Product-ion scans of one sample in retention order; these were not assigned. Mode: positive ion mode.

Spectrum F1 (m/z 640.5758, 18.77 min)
186.184, 5
196.117, 100
197.124, 15
214.117, 37
215.132, 5
314.072, 5
400.137, 2
427.221, 25
428.171, 4
428.331, 3
445.250, 3
527.224, 39
528.242, 10
542.612, 4
579.419, 2
584.422, 2
587.834, 3
594.592, 2
611.931, 2
612.307, 13
613.313, 4
620.116, 2

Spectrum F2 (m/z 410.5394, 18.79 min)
134.142, 15
162.062, 29
163.082, 4
190.033, 80
191.047, 9
283.154, 100
284.139, 25
289.065, 29
289.968, 6
318.688, 4
336.154, 5
352.046, 4
363.960, 4
379.159, 4
382.980, 24
383.871, 7
384.729, 4
385.427, 3
386.954, 5
388.108, 9
388.469, 7
389.701, 5

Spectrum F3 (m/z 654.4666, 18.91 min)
196.088, 97
197.128, 13
210.138, 100
214.094, 66
228.110, 29
314.071, 15
427.227, 27
440.107, 13
441.240, 35
527.266, 19
528.259, 8
541.264, 33
542.243, 15
552.752, 16
553.718, 32
554.697, 11
606.556, 8
607.619, 12
608.697, 8
626.255, 34
627.362, 13
640.238, 13

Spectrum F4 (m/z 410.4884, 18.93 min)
134.101, 5
162.081, 28
163.074, 5
190.066, 76
191.091, 8
283.147, 100
284.147, 22
288.838, 17
289.106, 21
318.722, 5
336.108, 10
344.976, 5
382.983, 9
383.934, 11
384.669, 6
385.433, 5
387.300, 5
387.777, 9
388.089, 5
388.388, 7
388.667, 5
393.328, 5

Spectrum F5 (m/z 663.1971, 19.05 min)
336.139, 3
449.127, 1
495.216, 17
496.191, 6
549.236, 3
550.284, 1
551.286, 54
552.261, 23
604.143, 1
606.806, 1
607.290, 100
608.267, 29
617.647, 2
639.741, 1
640.148, 2
653.070, 1

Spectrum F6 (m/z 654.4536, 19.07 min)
196.123, 88
210.170, 100
211.085, 13
214.073, 55
215.167, 6
228.162, 24
314.175, 10
414.174, 5
427.266, 12
441.240, 15
442.289, 13
445.063, 6
460.147, 5
514.297, 4
516.460, 5
527.187, 14
528.206, 8
541.255, 32
543.324, 6
626.381, 26
640.272, 12
641.195, 4

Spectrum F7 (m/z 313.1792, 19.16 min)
111.141, 35
116.928, 33
123.008, 40
125.147, 41
137.101, 54
151.093, 19
163.090, 37
167.084, 24
173.053, 51
177.209, 25
187.174, 26
203.057, 77
221.164, 24
237.147, 28
239.255, 58
240.161, 25
253.939, 65
257.092, 100
257.263, 45
267.118, 22
282.715, 29
295.366, 29

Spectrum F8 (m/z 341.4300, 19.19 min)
101.084, 18
104.022, 26
109.142, 60
123.092, 20
185.178, 33
217.022, 31
229.155, 17
249.084, 20
266.881, 47
268.171, 19
285.211, 100
286.085, 14
288.181, 18
294.084, 20
296.772, 21
307.116, 18
312.710, 25
316.986, 27
322.088, 24
328.985, 84
334.116, 45
338.241, 39

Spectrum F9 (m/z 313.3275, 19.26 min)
103.041, 24
109.128, 84
123.115, 83
137.116, 37
149.010, 16
165.056, 30
200.928, 16
215.176, 12
219.224, 21
239.025, 32
239.201, 11
253.928, 11
255.086, 12
256.022, 20
257.195, 100
258.241, 11
276.178, 21
278.210, 18
280.147, 18
285.231, 38
294.280, 18
296.831, 12

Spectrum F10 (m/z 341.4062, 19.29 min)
103.115, 53
123.150, 59
131.147, 36
137.063, 59
165.017, 55
165.160, 34
179.107, 56
191.080, 100
193.147, 33
234.991, 34
249.088, 36
285.123, 72
293.811, 34
296.136, 50
305.022, 77
310.866, 36
311.773, 52
319.084, 35
322.173, 46
323.711, 50
324.730, 92
328.984, 42

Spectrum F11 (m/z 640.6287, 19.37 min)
185.982, 3
186.190, 2
196.097, 100
197.136, 11
214.099, 49
215.109, 10
268.062, 2
314.146, 3
315.140, 2
399.168, 3
427.262, 23
428.044, 2
445.222, 7
445.895, 2
527.214, 34
528.203, 11
611.859, 3
612.254, 10
613.294, 6
614.347, 2
615.613, 3
620.647, 2

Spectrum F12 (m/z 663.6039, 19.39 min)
336.055, 1
336.275, 2
495.228, 15
496.249, 6
497.261, 2
549.325, 5
550.244, 3
550.393, 1
551.250, 57
552.286, 26
553.323, 6
606.685, 1
607.281, 100
607.820, 2
608.273, 40
609.285, 3
647.268, 6
648.326, 2
649.403, 1

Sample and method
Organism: Fungi
MS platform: amaZon X
Preparation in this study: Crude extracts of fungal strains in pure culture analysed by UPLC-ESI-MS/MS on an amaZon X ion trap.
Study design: Crude extracts of many fungal strains isolated from plant root endosphere were profiled by UPLC-ESI-MS/MS for chemotaxonomy. Each run is a different strain in pure culture.
Material: crude extract of pure fungal culture
Method: UPLC-ESI-MS/MS, amaZon X
Setting: root endosphere isolate
Title: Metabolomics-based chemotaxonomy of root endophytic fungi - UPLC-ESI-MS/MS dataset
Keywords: Endophytes, Fungi
